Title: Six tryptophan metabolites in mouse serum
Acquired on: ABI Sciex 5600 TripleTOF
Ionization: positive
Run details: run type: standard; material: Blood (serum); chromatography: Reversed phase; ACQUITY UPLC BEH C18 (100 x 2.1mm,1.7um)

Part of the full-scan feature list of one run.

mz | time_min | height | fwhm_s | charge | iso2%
136.1122 | 5.70 | 8.5e1 | 24 | - | -
174.9549 | 5.70 | 8.3e1 | 21 | - | -
111.9675 | 5.70 | 7.7e1 | 59 | - | -
139.9876 | 5.70 | 7.4e1 | 86 | - | -
78.9983 | 5.70 | 5.9e1 | 59 | - | -
181.0847 | 5.70 | 5.8e1 | 48 | - | -
59.0488 | 5.74 | 8.7e1 | 102 | - | -
186.9792 | 5.74 | 5.0e1 | 14 | - | -
123.0794 | 5.78 | 5.5e1 | 29 | - | -
181.9246 | 5.78 | 4.6e1 | 19 | - | -
52.0054 | 5.78 | 4.3e1 | 78 | - | -
183.9275 | 5.82 | 1.1e2 | 17 | - | -
387.1994 | 5.82 | 1.1e2 | 48 | - | -
429.2461 | 5.82 | 8.8e1 | 38 | - | -
371.2059 | 5.86 | 2.5e2 | 12 | - | -
271.1151 | 5.86 | 2.4e2 | 26 | - | -
337.2233 | 5.86 | 1.3e2 | 90 | - | -
483.3530 | 5.86 | 1.2e2 | 17 | - | -
316.1818 | 5.86 | 1.1e2 | 26 | - | -
314.9057 | 5.86 | 1.0e2 | 26 | - | -
160.9638 | 5.86 | 9.9e1 | 71 | - | -
445.2441 | 5.86 | 7.9e1 | 14 | - | -
184.9245 | 5.86 | 7.6e1 | 71 | - | -
304.8917 | 5.86 | 7.1e1 | 21 | - | -
359.2040 | 5.90 | 3.8e2 | 29 | - | -
489.3020 | 5.90 | 3.2e2 | 12 | - | -
285.2770 | 5.90 | 2.6e2 | 17 | - | -
467.3220 | 5.90 | 2.5e2 | 10 | - | -
128.9696 | 5.90 | 2.3e2 | 17 | - | -
454.2996 | 5.90 | 1.8e2 | 12 | - | -
234.0966 | 5.90 | 1.7e2 | 21 | - | -
98.9827 | 5.90 | 1.6e2 | 24 | - | -
267.1211 | 5.90 | 1.5e2 | 33 | - | -
384.3126 | 5.90 | 1.1e2 | 21 | - | -
178.1245 | 5.90 | 8.9e1 | 12 | - | -
53.9387 | 5.90 | 8.8e1 | 19 | - | -
315.1452 | 5.90 | 7.9e1 | 33 | - | -
214.1146 | 5.90 | 4.9e1 | 17 | - | -
453.3072 | 5.94 | 1.6e2 | 36 | - | -
293.8553 | 5.94 | 1.6e2 | 100 | - | -
286.1340 | 5.94 | 1.0e2 | 14 | - | -
117.9578 | 5.94 | 1.0e2 | 17 | - | -
121.9663 | 5.94 | 9.0e1 | 24 | - | -
294.1953 | 5.94 | 6.6e1 | 26 | - | -
223.1336 | 5.94 | 6.1e1 | 14 | - | -
134.0811 | 5.94 | 5.0e1 | 17 | - | -
139.0745 | 5.94 | 4.0e1 | 26 | - | -
55.0078 | 5.98 | 2.9e2 | 78 | - | -
153.0535 | 5.98 | 1.9e2 | 14 | - | -
138.9707 | 5.98 | 9.2e1 | 21 | - | -
253.9109 | 5.98 | 4.3e1 | 14 | - | -
432.2792 | 6.06 | 2.5e2 | 12 | - | -
369.1951 | 6.06 | 2.1e2 | 12 | - | -
82.0134 | 6.06 | 1.3e2 | 12 | - | -
293.1336 | 6.06 | 1.2e2 | 24 | - | -
205.0855 | 6.06 | 1.2e2 | 14 | - | -
213.0773 | 6.06 | 1.0e2 | 19 | - | -
517.2998 | 6.06 | 6.9e1 | 24 | - | -
251.1261 | 6.06 | 6.0e1 | 14 | - | -
197.0782 | 6.10 | 4.0e2 | 33 | - | -
287.1432 | 6.10 | 2.9e2 | 10 | - | -
155.0027 | 6.10 | 2.7e2 | 10 | - | -
225.1097 | 6.10 | 2.1e2 | 21 | - | -
139.1111 | 6.10 | 1.4e2 | 12 | - | -
135.9447 | 6.10 | 1.4e2 | 17 | - | -
373.0997 | 6.10 | 1.4e2 | 33 | - | -
191.1031 | 6.10 | 1.1e2 | 26 | - | -
251.1852 | 6.10 | 1.1e2 | 29 | - | -
140.9625 | 6.10 | 1.1e2 | 21 | - | -
230.8902 | 6.10 | 1.1e2 | 10 | - | -
120.9673 | 6.10 | 1.0e2 | 21 | - | -
209.0789 | 6.10 | 7.7e1 | 26 | - | -
414.2657 | 6.10 | 7.2e1 | 26 | - | -
91.0542 | 6.10 | 5.7e1 | 26 | - | -
288.9248 | 6.14 | 9.4e1 | 17 | - | -
371.3175 | 6.14 | 8.6e1 | 31 | - | -
161.0122 | 6.14 | 7.8e1 | 29 | - | -
277.0972 | 6.14 | 4.8e1 | 12 | - | -
296.8619 | 6.14 | 4.4e1 | 24 | - | -
165.0889 | 6.18 | 1.1e2 | 38 | - | -
283.1149 | 6.18 | 8.8e1 | 29 | - | -
261.1287 | 6.18 | 7.9e1 | 24 | - | -
445.1171 | 6.22 | 8.8e1 | 24 | - | -
484.3510 | 6.22 | 6.2e1 | 38 | - | -
181.9256 | 6.22 | 4.9e1 | 12 | - | -
273.0958 | 6.22 | 4.2e1 | 17 | - | -
309.1335 | 6.26 | 1.3e2 | 17 | - | -
221.1537 | 6.26 | 9.6e1 | 21 | - | -
259.1157 | 6.26 | 6.7e1 | 48 | - | -
181.0844 | 6.26 | 5.9e1 | 21 | - | -
262.9146 | 6.26 | 5.9e1 | 12 | - | -
313.9058 | 6.30 | 2.5e2 | 17 | - | -
145.9546 | 6.30 | 2.2e2 | 10 | - | -
395.2677 | 6.30 | 1.5e2 | 17 | - | -
209.1158 | 6.30 | 1.4e2 | 21 | - | -
177.9483 | 6.30 | 1.4e2 | 10 | - | -
78.9986 | 6.30 | 1.4e2 | 14 | - | -
297.1350 | 6.30 | 1.3e2 | 12 | - | -
355.0703 | 6.30 | 1.2e2 | 33 | - | -
155.0688 | 6.30 | 1.1e2 | 24 | - | -
151.0728 | 6.30 | 1.1e2 | 17 | - | -
445.2424 | 6.30 | 1.1e2 | 24 | - | -
279.1600 | 6.30 | 1.1e2 | 36 | - | -
258.1400 | 6.30 | 9.3e1 | 59 | - | -
541.3951 | 6.30 | 9.0e1 | 17 | - | -
177.0902 | 6.30 | 7.7e1 | 36 | - | -
257.1004 | 6.30 | 7.2e1 | 29 | - | -
153.0902 | 6.30 | 7.2e1 | 64 | - | -
80.9465 | 6.30 | 6.9e1 | 14 | - | -
149.0252 | 6.34 | 1.0e2 | 31 | - | -
481.2627 | 6.38 | 8.9e2 | 7 | - | -
275.1623 | 6.38 | 2.9e2 | 14 | - | -
193.0851 | 6.38 | 1.5e2 | 21 | - | -
219.8995 | 6.38 | 7.3e1 | 21 | - | -
185.9218 | 6.38 | 7.0e1 | 24 | - | -
153.1269 | 6.42 | 5.0e1 | 24 | - | -
223.0935 | 6.46 | 1.7e2 | 14 | - | -
213.0721 | 6.46 | 1.4e2 | 10 | - | -
453.3042 | 6.46 | 1.2e2 | 33 | - | -
476.3026 | 6.46 | 8.9e1 | 26 | - | -
349.1847 | 6.46 | 7.8e1 | 36 | - | -
314.1653 | 6.46 | 5.1e1 | 14 | - | -
317.1211 | 6.50 | 3.8e2 | 14 | - | -
289.1251 | 6.50 | 2.0e2 | 14 | - | -
279.0946 | 6.50 | 1.6e2 | 21 | - | -
253.1799 | 6.50 | 1.5e2 | 7 | - | -
62.0230 | 6.50 | 1.5e2 | 10 | - | -
215.0890 | 6.50 | 1.3e2 | 17 | - | -
279.1185 | 6.50 | 1.1e2 | 17 | - | -
182.9862 | 6.50 | 1.0e2 | 71 | - | -
387.2031 | 6.50 | 1.0e2 | 17 | - | -
278.8926 | 6.50 | 8.6e1 | 31 | - | -
158.0032 | 6.50 | 8.1e1 | 21 | - | -
109.1012 | 6.50 | 8.1e1 | 21 | - | -
107.9507 | 6.50 | 8.0e1 | 21 | - | -
158.1540 | 6.50 | 7.3e1 | 10 | - | -
157.9668 | 6.50 | 7.3e1 | 40 | - | -
245.0792 | 6.50 | 6.0e1 | 24 | - | -
207.0994 | 6.54 | 9.4e1 | 105 | - | -
214.9155 | 6.54 | 6.3e1 | 21 | - | -
179.1057 | 6.54 | 5.3e1 | 31 | - | -
483.3525 | 6.57 | 8.0e1 | 14 | - | -
315.1418 | 6.57 | 6.5e1 | 31 | - | -
314.9058 | 6.57 | 4.6e1 | 17 | - | -
313.1631 | 6.61 | 2.5e2 | 31 | - | -
401.2152 | 6.61 | 1.6e2 | 33 | - | -
369.1954 | 6.61 | 1.4e2 | 10 | - | -
287.1479 | 6.61 | 1.0e2 | 26 | - | -
134.0804 | 6.61 | 9.3e1 | 38 | - | -
247.8937 | 6.61 | 9.1e1 | 24 | - | -
445.2800 | 6.61 | 8.7e1 | 48 | - | -
135.9258 | 6.61 | 8.1e1 | 24 | - | -
228.0632 | 6.65 | 8.4e2 | 14 | - | -
525.2897 | 6.65 | 6.1e2 | 7 | - | -
227.0890 | 6.65 | 3.4e2 | 12 | - | -
341.1575 | 6.65 | 1.9e2 | 19 | - | -
525.3678 | 6.65 | 1.6e2 | 21 | - | -
316.1824 | 6.65 | 1.6e2 | 12 | - | -
229.1031 | 6.65 | 1.5e2 | 14 | - | -
205.0842 | 6.65 | 1.2e2 | 17 | - | -
285.8815 | 6.65 | 1.1e2 | 19 | - | -
165.0893 | 6.65 | 1.1e2 | 24 | - | -
185.9250 | 6.65 | 9.2e1 | 33 | - | -
302.1645 | 6.65 | 7.1e1 | 24 | - | -
281.1367 | 6.65 | 6.8e1 | 29 | - | -
454.3014 | 6.65 | 6.5e1 | 10 | - | -
253.1785 | 6.65 | 5.9e1 | 14 | - | -
413.2669 | 6.69 | 4.2e2 | 59 | - | -
387.2354 | 6.69 | 3.2e2 | 26 | - | -
255.1213 | 6.69 | 2.8e2 | 24 | - | -
425.3100 | 6.69 | 1.6e2 | 17 | - | -
459.2618 | 6.69 | 1.5e2 | 17 | - | -
241.2536 | 6.69 | 1.4e2 | 14 | - | -
183.1008 | 6.69 | 1.2e2 | 26 | - | -
112.0060 | 6.69 | 1.2e2 | 14 | - | -
214.1143 | 6.69 | 1.0e2 | 33 | - | -
397.1898 | 6.69 | 1.0e2 | 24 | - | -
304.8943 | 6.69 | 8.9e1 | 36 | - | -
144.9839 | 6.69 | 8.6e1 | 33 | - | -
184.9608 | 6.69 | 6.9e1 | 31 | - | -
409.2768 | 6.73 | 1.3e2 | 17 | - | -
395.2628 | 6.73 | 9.8e1 | 21 | - | -
155.0029 | 6.77 | 4.2e1 | 17 | - | -
239.0881 | 6.81 | 5.0e2 | 26 | - | -
214.9171 | 6.81 | 1.2e2 | 17 | - | -
327.1784 | 6.81 | 1.1e2 | 38 | - | -
259.1152 | 6.81 | 1.0e2 | 33 | - | -
195.1212 | 6.81 | 7.7e1 | 36 | - | -
101.9640 | 6.81 | 5.8e1 | 29 | - | -
182.1899 | 6.85 | 4.4e2 | 7 | - | -
125.9858 | 6.85 | 3.1e2 | 135 | - | -
275.8914 | 6.85 | 2.7e2 | 12 | - | -
201.0720 | 6.85 | 2.5e2 | 12 | - | -
417.2461 | 6.85 | 2.5e2 | 24 | - | -
56.9647 | 6.85 | 2.0e2 | 12 | - | -
276.1184 | 6.85 | 1.9e2 | 12 | - | -
429.2449 | 6.85 | 1.8e2 | 31 | - | -
209.1160 | 6.85 | 1.6e2 | 12 | - | -
87.9227 | 6.85 | 1.6e2 | 10 | - | -
209.0776 | 6.85 | 1.1e2 | 17 | - | -
